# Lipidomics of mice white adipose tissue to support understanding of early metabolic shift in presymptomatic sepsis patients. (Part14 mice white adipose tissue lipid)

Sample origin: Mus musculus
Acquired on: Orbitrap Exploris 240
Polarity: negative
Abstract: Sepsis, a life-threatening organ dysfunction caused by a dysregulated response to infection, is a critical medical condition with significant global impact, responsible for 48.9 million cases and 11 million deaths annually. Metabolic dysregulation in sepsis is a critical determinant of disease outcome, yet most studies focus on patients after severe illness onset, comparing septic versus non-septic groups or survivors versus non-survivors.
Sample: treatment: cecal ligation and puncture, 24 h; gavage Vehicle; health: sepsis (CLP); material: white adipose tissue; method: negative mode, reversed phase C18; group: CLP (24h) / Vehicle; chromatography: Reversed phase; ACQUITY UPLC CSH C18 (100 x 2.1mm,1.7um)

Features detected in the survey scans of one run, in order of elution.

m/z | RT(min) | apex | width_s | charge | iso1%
724.645 | 14.10 | 2.9e5 | 5 | - | -
1414.158 | 14.10 | 2.5e5 | 8 | - | -
1421.178 | 14.10 | 2.2e5 | 5 | 1 | 127
804.630 | 14.10 | 2.1e5 | 8 | - | -
850.543 | 14.10 | 2.1e5 | 3 | - | -
372.901 | 14.10 | 1.8e5 | 11 | - | -
227.495 | 14.10 | 1.7e5 | 3 | - | -
1279.300 | 14.10 | 1.6e5 | 3 | 1 | 104
805.536 | 14.10 | 1.5e5 | 4 | - | -
248.960 | 14.11 | 8.2e5 | 14 | - | -
203.087 | 14.11 | 7.3e5 | 5 | - | -
838.572 | 14.11 | 6.2e5 | 4 | 1 | 49
747.626 | 14.11 | 5.2e5 | 4 | 1 | 54
792.575 | 14.11 | 4.8e5 | 5 | 1 | 54
760.576 | 14.11 | 3.8e5 | 4 | 1 | 62
812.617 | 14.11 | 2.5e5 | 3 | - | -
1416.127 | 14.11 | 2.4e5 | 4 | - | -
201.071 | 14.11 | 2.1e5 | 5 | - | -
744.533 | 14.11 | 2.0e5 | 3 | - | -
699.618 | 14.11 | 1.7e5 | 4 | - | -
1358.186 | 14.11 | 1.7e5 | 8 | - | -
860.563 | 14.11 | 1.6e5 | 3 | - | -
1425.174 | 14.11 | 1.6e5 | 12 | - | -
1372.236 | 14.12 | 1.1e6 | 3 | 1 | 102
1362.204 | 14.12 | 8.9e5 | 5 | 1 | 92
844.589 | 14.12 | 7.8e5 | 4 | 1 | 54
766.573 | 14.12 | 6.7e5 | 4 | 1 | 43
1098.201 | 14.12 | 6.6e5 | 6 | 1 | 98
1097.201 | 14.12 | 5.5e5 | 5 | - | -
1189.240 | 14.12 | 4.8e5 | 8 | 1 | 86
1222.129 | 14.12 | 3.7e5 | 7 | - | -
1187.251 | 14.12 | 3.6e5 | 4 | 1 | 104
203.074 | 14.12 | 3.2e5 | 5 | - | -
1146.094 | 14.12 | 3.1e5 | 8 | 1 | 80
935.111 | 14.12 | 2.8e5 | 3 | 1 | 62
742.535 | 14.12 | 2.3e5 | 4 | - | -
1326.206 | 14.12 | 2.0e5 | 5 | - | -
1428.115 | 14.12 | 2.0e5 | 10 | 1 | 92
834.557 | 14.12 | 2.0e5 | 6 | - | -
943.508 | 14.12 | 1.9e5 | 3 | - | -
642.559 | 14.12 | 1.7e5 | 3 | - | -
652.588 | 14.13 | 7.1e5 | 3 | 1 | 50
842.672 | 14.13 | 6.7e5 | 5 | 1 | 73
875.518 | 14.13 | 4.0e5 | 4 | 1 | 53
1266.226 | 14.13 | 3.3e5 | 18 | - | -
1239.142 | 14.13 | 2.5e5 | 5 | 1 | 59
910.658 | 14.13 | 2.1e5 | 3 | - | -
782.606 | 14.13 | 1.6e5 | 6 | - | -
636.593 | 14.14 | 8.7e5 | 3 | - | -
1002.715 | 14.14 | 4.8e5 | 5 | 1 | 75
1353.192 | 14.14 | 3.7e5 | 22 | - | -
1423.177 | 14.14 | 3.1e5 | 10 | 1 | 65
1357.189 | 14.14 | 2.9e5 | 5 | - | -
1145.096 | 14.14 | 2.4e5 | 10 | - | -
962.684 | 14.14 | 2.4e5 | 5 | 1 | 87
695.576 | 14.14 | 2.0e5 | 3 | - | -
757.594 | 14.14 | 1.9e5 | 7 | - | -
750.625 | 14.15 | 7.6e5 | 5 | - | -
874.699 | 14.15 | 5.4e5 | 4 | 1 | 48
1090.125 | 14.15 | 3.3e5 | 5 | 1 | 50
818.614 | 14.15 | 2.9e5 | 3 | - | -
767.615 | 14.15 | 2.8e5 | 3 | - | -
740.595 | 14.15 | 2.5e5 | 3 | - | -
781.515 | 14.15 | 2.3e5 | 4 | - | -
728.643 | 14.15 | 2.3e5 | 3 | 1 | 73
771.486 | 14.15 | 2.0e5 | 3 | - | -
1205.261 | 14.16 | 1.2e6 | 4 | 1 | 111
802.621 | 14.16 | 1.0e6 | 7 | 1 | 55
751.623 | 14.16 | 9.3e5 | 5 | 1 | 46
1267.226 | 14.16 | 3.4e5 | 29 | - | -
521.083 | 14.16 | 3.0e5 | 3 | 1 | 40
704.621 | 14.16 | 2.2e5 | 3 | 1 | 49
932.710 | 14.16 | 2.0e5 | 5 | 1 | 79
823.518 | 14.17 | 2.3e5 | 3 | 1 | 46
833.547 | 14.17 | 2.2e5 | 5 | - | -
885.706 | 14.17 | 2.1e5 | 5 | 1 | 51
900.713 | 14.17 | 1.8e5 | 3 | 1 | 49
862.653 | 14.19 | 9.8e5 | 7 | 1 | 51
688.623 | 14.19 | 4.5e5 | 3 | 1 | 42
1191.235 | 14.19 | 3.8e5 | 9 | 1 | 68
1265.226 | 14.19 | 2.5e5 | 22 | - | -
882.695 | 14.19 | 2.0e5 | 5 | - | -
958.726 | 14.19 | 1.7e5 | 10 | 1 | 67
1400.185 | 14.20 | 1.2e6 | 5 | 1 | 120
746.138 | 14.20 | 2.2e5 | 6 | 1 | 58
930.641 | 14.20 | 1.8e5 | 7 | 1 | 59
1433.320 | 14.20 | 1.7e5 | 4 | 1 | 118
225.025 | 14.21 | 1.2e6 | 4 | - | -
387.097 | 14.21 | 1.1e6 | 3 | 1 | 29
240.058 | 14.21 | 8.0e5 | 4 | - | -
203.087 | 14.21 | 6.8e5 | 3 | - | -
872.637 | 14.21 | 6.4e5 | 5 | 1 | 51
1025.250 | 14.21 | 5.7e5 | 3 | 1 | 74
1347.323 | 14.21 | 4.9e5 | 4 | 1 | 103
1099.272 | 14.21 | 3.3e5 | 3 | 1 | 86
298.047 | 14.21 | 3.0e5 | 5 | - | -
1322.537 | 14.21 | 2.7e5 | 3 | - | -
1366.214 | 14.21 | 2.2e5 | 4 | 1 | 91
1334.303 | 14.21 | 1.8e5 | 4 | 1 | 128
876.683 | 14.21 | 1.7e5 | 4 | - | -
951.233 | 14.21 | 1.6e5 | 5 | 1 | 78
201.071 | 14.21 | 1.5e5 | 3 | - | -
927.678 | 14.22 | 8.6e5 | 5 | 1 | 45
241.056 | 14.22 | 6.2e5 | 4 | - | -
914.685 | 14.22 | 4.7e5 | 5 | 1 | 53
995.664 | 14.22 | 3.9e5 | 5 | 1 | 42
1460.197 | 14.22 | 3.4e5 | 6 | 1 | 111
1438.159 | 14.22 | 3.0e5 | 3 | 1 | 125
1471.228 | 14.22 | 2.4e5 | 4 | 1 | 97
299.044 | 14.22 | 2.1e5 | 4 | - | -
1426.249 | 14.23 | 3.0e5 | 3 | - | -
849.661 | 14.23 | 2.4e5 | 5 | 1 | 64
445.084 | 14.23 | 2.1e5 | 4 | - | -
1130.265 | 14.23 | 1.9e5 | 5 | 1 | 93
864.655 | 14.24 | 2.7e5 | 5 | 1 | 54
940.670 | 14.25 | 5.5e5 | 3 | 1 | 45
685.543 | 14.25 | 4.1e5 | 4 | 1 | 50
956.655 | 14.25 | 3.7e5 | 6 | 1 | 59
908.711 | 14.25 | 2.2e5 | 9 | 1 | 55
893.155 | 14.25 | 2.2e5 | 8 | 1 | 77
1008.658 | 14.25 | 1.9e5 | 4 | - | -
1157.167 | 14.26 | 8.3e5 | 5 | - | -
757.504 | 14.26 | 3.3e5 | 4 | 1 | 47
874.635 | 14.26 | 2.7e5 | 5 | 1 | 72
776.429 | 14.26 | 2.1e5 | 4 | 1 | 65
766.400 | 14.27 | 5.5e5 | 4 | 1 | 42
1161.165 | 14.27 | 4.4e5 | 5 | - | -
760.368 | 14.27 | 2.9e5 | 3 | 1 | 44
1028.732 | 14.27 | 1.7e5 | 10 | 1 | 76
756.372 | 14.28 | 7.7e5 | 3 | 1 | 46
938.685 | 14.28 | 5.8e5 | 5 | 1 | 64
712.641 | 14.28 | 3.8e5 | 7 | 1 | 53
1361.209 | 14.28 | 3.1e5 | 7 | - | -
494.106 | 14.28 | 2.5e5 | 11 | - | -
895.155 | 14.28 | 1.7e5 | 6 | 1 | 54
1144.207 | 14.28 | 1.5e5 | 4 | 1 | 98
221.025 | 14.29 | 3.1e5 | 14 | - | -
817.575 | 14.29 | 3.0e5 | 4 | 1 | 50
680.619 | 14.29 | 2.6e5 | 3 | 1 | 38
702.617 | 14.29 | 2.1e5 | 3 | - | -
1266.176 | 14.31 | 7.8e5 | 3 | 1 | 104
1258.288 | 14.31 | 7.4e5 | 3 | 1 | 87
1276.212 | 14.31 | 6.1e5 | 4 | 1 | 95
1257.287 | 14.31 | 5.7e5 | 4 | - | -
219.845 | 14.31 | 4.5e5 | 11 | - | -
1258.153 | 14.31 | 4.0e5 | 3 | 1 | 92
221.842 | 14.31 | 3.2e5 | 11 | - | -
1286.247 | 14.31 | 2.3e5 | 3 | 1 | 121
1256.154 | 14.31 | 2.1e5 | 3 | 1 | 122
785.565 | 14.31 | 2.0e5 | 3 | 1 | 48
229.921 | 14.31 | 1.9e5 | 10 | - | -
502.137 | 14.31 | 1.9e5 | 11 | - | -
205.840 | 14.32 | 3.9e5 | 10 | - | -
1280.100 | 14.32 | 3.8e5 | 8 | - | -
492.109 | 14.32 | 2.3e5 | 11 | 1 | 32
215.868 | 14.32 | 2.0e5 | 12 | - | -
207.837 | 14.33 | 3.5e5 | 7 | - | -
799.519 | 14.33 | 1.9e5 | 4 | - | -
809.548 | 14.33 | 1.7e5 | 3 | - | -
263.889 | 14.33 | 1.7e5 | 12 | - | -
727.620 | 14.34 | 6.5e5 | 5 | 1 | 73
1307.275 | 14.34 | 2.6e5 | 3 | 1 | 123
664.624 | 14.34 | 2.4e5 | 4 | 1 | 40
789.489 | 14.34 | 1.8e5 | 4 | 1 | 53
1375.262 | 14.34 | 1.6e5 | 3 | 1 | 108
778.617 | 14.35 | 1.1e6 | 5 | 1 | 47
684.616 | 14.35 | 3.2e5 | 3 | 1 | 54
826.633 | 14.35 | 3.0e5 | 5 | 1 | 50
914.686 | 14.36 | 6.0e5 | 5 | 1 | 53
1354.191 | 14.36 | 5.5e5 | 12 | 1 | 103
738.661 | 14.36 | 5.2e5 | 4 | 1 | 60
771.478 | 14.36 | 4.3e5 | 3 | 1 | 58
781.508 | 14.36 | 3.5e5 | 4 | 1 | 52
674.586 | 14.36 | 2.5e5 | 4 | 1 | 39
791.537 | 14.36 | 2.3e5 | 5 | 1 | 42
1267.226 | 14.36 | 1.8e5 | 7 | - | -
1367.146 | 14.36 | 1.7e5 | 20 | - | -
1398.236 | 14.37 | 4.0e5 | 9 | - | -
752.601 | 14.37 | 3.7e5 | 4 | 1 | 41
705.599 | 14.37 | 2.6e5 | 3 | 1 | 54
806.648 | 14.37 | 2.4e5 | 3 | - | -
806.596 | 14.37 | 2.4e5 | 3 | 1 | 63
1414.150 | 14.37 | 2.2e5 | 6 | 1 | 122
1425.172 | 14.37 | 1.8e5 | 11 | - | -
755.653 | 14.37 | 1.7e5 | 4 | 1 | 45
858.609 | 14.37 | 1.6e5 | 4 | - | -
676.623 | 14.38 | 1.2e6 | 4 | 1 | 49
801.488 | 14.38 | 7.3e5 | 4 | 1 | 47
811.518 | 14.38 | 7.1e5 | 4 | 1 | 51
924.675 | 14.38 | 6.8e5 | 5 | 1 | 55
684.589 | 14.38 | 6.1e5 | 5 | 1 | 36
821.547 | 14.38 | 5.5e5 | 4 | 1 | 63
800.617 | 14.38 | 4.4e5 | 5 | 1 | 52
836.608 | 14.38 | 4.2e5 | 3 | 1 | 62
1458.203 | 14.38 | 2.6e5 | 22 | 1 | 113
992.662 | 14.38 | 2.2e5 | 4 | 1 | 61
1457.203 | 14.38 | 1.7e5 | 25 | - | -
846.659 | 14.39 | 6.6e5 | 4 | 1 | 48
837.465 | 14.39 | 3.2e5 | 4 | 1 | 48
780.585 | 14.39 | 2.7e5 | 3 | 1 | 46
873.674 | 14.39 | 2.6e5 | 4 | 1 | 49
656.575 | 14.40 | 8.9e5 | 5 | 1 | 54
1307.184 | 14.40 | 6.9e5 | 22 | 1 | 111
775.474 | 14.40 | 3.4e5 | 3 | 1 | 48
861.706 | 14.40 | 3.4e5 | 5 | 1 | 59
785.502 | 14.40 | 3.4e5 | 3 | 1 | 54
745.463 | 14.40 | 3.1e5 | 3 | - | -
1421.171 | 14.40 | 2.7e5 | 12 | 1 | 106
755.492 | 14.40 | 2.4e5 | 3 | 1 | 36
736.646 | 14.40 | 1.9e5 | 5 | 1 | 63
747.461 | 14.40 | 1.7e5 | 3 | - | -
1223.131 | 14.40 | 1.5e5 | 12 | - | -
650.609 | 14.41 | 5.5e5 | 4 | 1 | 59
850.631 | 14.41 | 5.3e5 | 4 | 1 | 62
795.531 | 14.41 | 2.7e5 | 3 | 1 | 44
1301.245 | 14.41 | 2.0e5 | 8 | 1 | 121
984.741 | 14.43 | 6.3e5 | 5 | 1 | 70
1097.200 | 14.43 | 5.4e5 | 7 | 1 | 108
1187.251 | 14.43 | 5.3e5 | 5 | 1 | 108
748.646 | 14.44 | 1.8e5 | 5 | 1 | 54
1492.232 | 14.44 | 1.7e5 | 5 | 1 | 43
225.025 | 14.45 | 9.3e5 | 4 | - | -
297.047 | 14.45 | 8.2e5 | 3 | - | -
240.059 | 14.45 | 6.1e5 | 3 | 1 | 9
387.097 | 14.45 | 5.4e5 | 3 | 1 | 23
241.056 | 14.45 | 5.3e5 | 3 | - | -
1099.273 | 14.45 | 3.3e5 | 3 | 1 | 92
874.700 | 14.45 | 3.1e5 | 5 | 1 | 49
1396.572 | 14.45 | 1.9e5 | 3 | - | -
1175.286 | 14.45 | 1.7e5 | 3 | 1 | 65
1408.324 | 14.45 | 1.6e5 | 4 | - | -
1463.333 | 14.46 | 1.0e6 | 5 | 1 | 130
1484.235 | 14.46 | 1.0e6 | 5 | 1 | 131
1474.206 | 14.46 | 8.9e5 | 5 | - | -
1494.263 | 14.46 | 4.6e5 | 5 | 1 | 116
1422.342 | 14.46 | 4.5e5 | 3 | 1 | 97
965.194 | 14.46 | 3.2e5 | 6 | 1 | 94
1421.346 | 14.46 | 3.0e5 | 3 | - | -
1409.327 | 14.46 | 2.3e5 | 4 | 1 | 106
952.695 | 14.46 | 1.9e5 | 5 | 1 | 66
298.047 | 14.46 | 1.7e5 | 3 | - | -
876.667 | 14.46 | 1.5e5 | 5 | 1 | 68
609.557 | 14.47 | 1.9e5 | 52 | - | -
763.603 | 14.48 | 5.9e5 | 4 | - | -
902.684 | 14.48 | 2.3e5 | 5 | 1 | 49
1341.263 | 14.48 | 1.5e5 | 12 | - | -
826.633 | 14.49 | 2.1e5 | 4 | - | -
215.868 | 14.51 | 2.4e5 | 10 | - | -
1293.225 | 14.52 | 4.5e5 | 18 | 1 | 114
207.837 | 14.52 | 4.0e5 | 11 | - | -
219.845 | 14.52 | 3.8e5 | 12 | - | -
221.842 | 14.52 | 2.7e5 | 12 | - | -
217.865 | 14.52 | 1.7e5 | 10 | - | -
205.840 | 14.53 | 3.6e5 | 11 | - | -
1361.210 | 14.53 | 2.7e5 | 8 | 1 | 124
1365.204 | 14.53 | 1.8e5 | 11 | 1 | 66
229.921 | 14.53 | 1.8e5 | 11 | - | -
261.892 | 14.55 | 2.9e5 | 12 | - | -
1004.730 | 14.55 | 2.8e5 | 6 | 1 | 74
1162.164 | 14.55 | 2.8e5 | 12 | 1 | 45
694.635 | 14.56 | 9.6e5 | 4 | 1 | 52
858.704 | 14.56 | 5.0e5 | 4 | 1 | 61
960.742 | 14.56 | 3.4e5 | 5 | 1 | 62
684.607 | 14.56 | 2.8e5 | 4 | - | -
848.674 | 14.56 | 1.6e5 | 5 | 1 | 65
1157.167 | 14.57 | 1.0e6 | 10 | 1 | 108
685.610 | 14.57 | 2.5e5 | 5 | 1 | 47
668.620 | 14.58 | 9.5e5 | 5 | 1 | 46
910.726 | 14.58 | 5.7e5 | 5 | 1 | 68
1017.733 | 14.58 | 2.5e5 | 4 | 1 | 66
702.599 | 14.58 | 2.3e5 | 3 | - | -
658.591 | 14.58 | 2.2e5 | 4 | 1 | 50
1342.196 | 14.59 | 8.6e5 | 4 | 1 | 86
724.646 | 14.59 | 6.1e5 | 4 | 1 | 45
1233.257 | 14.59 | 5.6e5 | 5 | 1 | 122
1340.188 | 14.59 | 4.5e5 | 3 | 1 | 120
1350.232 | 14.59 | 4.3e5 | 4 | 1 | 112
1331.306 | 14.59 | 4.0e5 | 4 | 1 | 114
1332.172 | 14.59 | 3.9e5 | 4 | 1 | 85
714.616 | 14.59 | 2.4e5 | 4 | 1 | 47
1301.244 | 14.59 | 1.9e5 | 7 | 1 | 128
1330.173 | 14.59 | 1.9e5 | 4 | 1 | 127
1030.747 | 14.60 | 8.7e5 | 5 | 1 | 66
1098.734 | 14.60 | 2.0e5 | 5 | 1 | 63
748.402 | 14.61 | 4.9e5 | 4 | 1 | 38
1026.162 | 14.61 | 2.3e5 | 7 | 1 | 88
1098.201 | 14.62 | 5.4e5 | 5 | 1 | 85
1190.249 | 14.62 | 4.6e5 | 4 | - | -
1097.201 | 14.62 | 4.3e5 | 5 | - | -
706.635 | 14.62 | 4.0e5 | 4 | 1 | 48
825.533 | 14.62 | 2.9e5 | 3 | 1 | 51
1025.162 | 14.62 | 2.2e5 | 7 | - | -
815.504 | 14.62 | 2.1e5 | 3 | 1 | 53
698.632 | 14.62 | 2.1e5 | 3 | 1 | 48
494.106 | 14.62 | 1.5e5 | 11 | - | -
753.636 | 14.63 | 6.9e5 | 3 | 1 | 49
804.633 | 14.63 | 6.8e5 | 3 | 1 | 55
690.639 | 14.63 | 3.0e5 | 4 | 1 | 43
835.563 | 14.63 | 2.2e5 | 3 | 1 | 49
780.630 | 14.63 | 2.1e5 | 3 | - | -
492.109 | 14.63 | 1.7e5 | 5 | - | -
936.742 | 14.64 | 3.2e5 | 5 | 1 | 50
697.610 | 14.64 | 3.0e5 | 4 | - | -
748.606 | 14.64 | 1.7e5 | 3 | 1 | 59
778.617 | 14.65 | 5.1e5 | 5 | 1 | 47
670.591 | 14.65 | 3.7e5 | 4 | 1 | 48
799.518 | 14.65 | 1.7e5 | 5 | 1 | 52
809.547 | 14.65 | 1.6e5 | 4 | 1 | 47
664.624 | 14.67 | 3.7e5 | 4 | 1 | 56
703.601 | 14.67 | 1.8e5 | 3 | - | -
514.893 | 14.67 | 1.8e5 | 74 | - | -
1459.337 | 14.68 | 1.0e6 | 4 | 1 | 137
224.027 | 14.68 | 9.0e5 | 4 | 1 | 9
1486.354 | 14.68 | 8.3e5 | 4 | 1 | 147
225.025 | 14.68 | 7.5e5 | 4 | - | -
297.047 | 14.68 | 7.2e5 | 4 | - | -
890.685 | 14.68 | 6.4e5 | 5 | 1 | 50
1397.236 | 14.68 | 4.0e5 | 18 | 1 | 138
240.059 | 14.68 | 3.8e5 | 4 | - | -
241.056 | 14.68 | 2.8e5 | 4 | - | -
1173.289 | 14.68 | 2.7e5 | 4 | 1 | 107
387.097 | 14.68 | 2.3e5 | 4 | 1 | 20
916.701 | 14.72 | 1.2e6 | 5 | 1 | 59
743.139 | 14.72 | 4.1e5 | 6 | 1 | 70
984.687 | 14.72 | 2.6e5 | 5 | 1 | 62
954.753 | 14.73 | 1.9e5 | 5 | 1 | 60
784.403 | 14.76 | 4.0e5 | 5 | 1 | 53
713.575 | 14.76 | 3.5e5 | 4 | 1 | 47
794.432 | 14.76 | 2.7e5 | 5 | 1 | 45
215.868 | 14.80 | 2.0e5 | 10 | - | -
502.138 | 14.80 | 1.7e5 | 9 | 1 | 33
802.692 | 14.80 | 1.7e5 | 4 | 1 | 64
1174.290 | 14.80 | 1.6e5 | 5 | 1 | 86
229.921 | 14.81 | 1.7e5 | 10 | - | -
724.646 | 14.82 | 6.5e5 | 4 | 1 | 45
714.617 | 14.82 | 3.2e5 | 4 | 1 | 42
738.662 | 14.82 | 2.2e5 | 4 | 1 | 40
1301.245 | 14.82 | 1.7e5 | 5 | 1 | 97
1187.251 | 14.83 | 1.0e6 | 5 | 1 | 113
1097.201 | 14.83 | 4.7e5 | 5 | 1 | 101
988.773 | 14.83 | 3.1e5 | 5 | 1 | 67
682.635 | 14.83 | 2.6e5 | 4 | 1 | 45
1406.193 | 14.83 | 2.5e5 | 3 | 1 | 72
1085.128 | 14.83 | 2.0e5 | 7 | - | -
1416.222 | 14.84 | 5.2e5 | 3 | 1 | 83
906.478 | 14.84 | 3.3e5 | 4 | 1 | 67
828.648 | 14.84 | 3.3e5 | 4 | 1 | 60
1414.224 | 14.84 | 2.8e5 | 3 | 1 | 119
1426.250 | 14.84 | 2.8e5 | 3 | 1 | 69
898.448 | 14.84 | 2.4e5 | 3 | 1 | 48
916.507 | 14.84 | 2.4e5 | 4 | 1 | 60
1405.327 | 14.84 | 2.2e5 | 3 | 1 | 136
896.449 | 14.84 | 2.0e5 | 4 | 1 | 66
1087.128 | 14.84 | 1.9e5 | 5 | - | -
1424.251 | 14.84 | 1.8e5 | 3 | 1 | 104
926.536 | 14.85 | 2.2e5 | 4 | 1 | 58
1441.191 | 14.85 | 2.0e5 | 20 | - | -
720.651 | 14.85 | 1.7e5 | 4 | 1 | 60
750.661 | 14.86 | 3.9e5 | 4 | 1 | 47
985.747 | 14.86 | 2.0e5 | 4 | 1 | 62
239.060 | 14.87 | 8.8e5 | 4 | - | -
297.047 | 14.87 | 4.3e5 | 4 | - | -
225.025 | 14.87 | 3.4e5 | 4 | - | -
313.078 | 14.88 | 6.5e5 | 4 | 1 | 23
224.027 | 14.88 | 4.3e5 | 4 | 1 | 11
684.606 | 14.89 | 8.1e5 | 4 | 1 | 47
711.625 | 14.89 | 5.0e5 | 5 | 1 | 40
762.622 | 14.89 | 1.7e5 | 5 | 1 | 48
980.730 | 14.91 | 2.8e5 | 5 | 1 | 58
1440.192 | 14.93 | 1.6e5 | 21 | - | -
1337.268 | 14.94 | 3.2e5 | 15 | 1 | 119
207.837 | 14.95 | 4.1e5 | 9 | - | -
205.840 | 14.95 | 4.0e5 | 9 | - | -
215.868 | 14.95 | 2.1e5 | 9 | - | -
1006.745 | 14.95 | 1.8e5 | 5 | 1 | 70
938.757 | 14.96 | 5.2e5 | 5 | 1 | 66
219.845 | 14.96 | 3.9e5 | 10 | - | -
817.650 | 14.97 | 7.1e5 | 4 | 1 | 62
1099.200 | 14.97 | 3.0e5 | 4 | 1 | 60
221.842 | 14.97 | 2.7e5 | 9 | - | -
1097.201 | 14.97 | 2.5e5 | 4 | 1 | 105
229.920 | 14.98 | 1.8e5 | 9 | - | -
1058.778 | 15.02 | 1.5e5 | 5 | 1 | 69
696.651 | 15.05 | 7.8e5 | 4 | 1 | 46
686.622 | 15.05 | 1.6e5 | 4 | 1 | 53
313.078 | 15.06 | 3.7e5 | 5 | 1 | 24
239.060 | 15.07 | 5.1e5 | 4 | - | -
224.027 | 15.07 | 2.8e5 | 4 | - | -
297.047 | 15.07 | 2.2e5 | 4 | - | -
225.025 | 15.07 | 2.0e5 | 4 | - | -
708.651 | 15.13 | 1.7e5 | 5 | 1 | 51
229.921 | 15.15 | 1.7e5 | 9 | - | -
1447.965 | 15.22 | 2.8e5 | 5 | 1 | 93
224.027 | 15.25 | 1.8e5 | 4 | - | -
1008.762 | 15.31 | 2.0e5 | 5 | 1 | 63
1345.917 | 15.31 | 1.6e5 | 7 | 1 | 77
1371.932 | 15.32 | 2.5e5 | 7 | 1 | 90
722.666 | 15.33 | 2.7e5 | 4 | 1 | 48
263.889 | 15.33 | 2.1e5 | 9 | - | -
261.892 | 15.34 | 3.1e5 | 318 | - | -
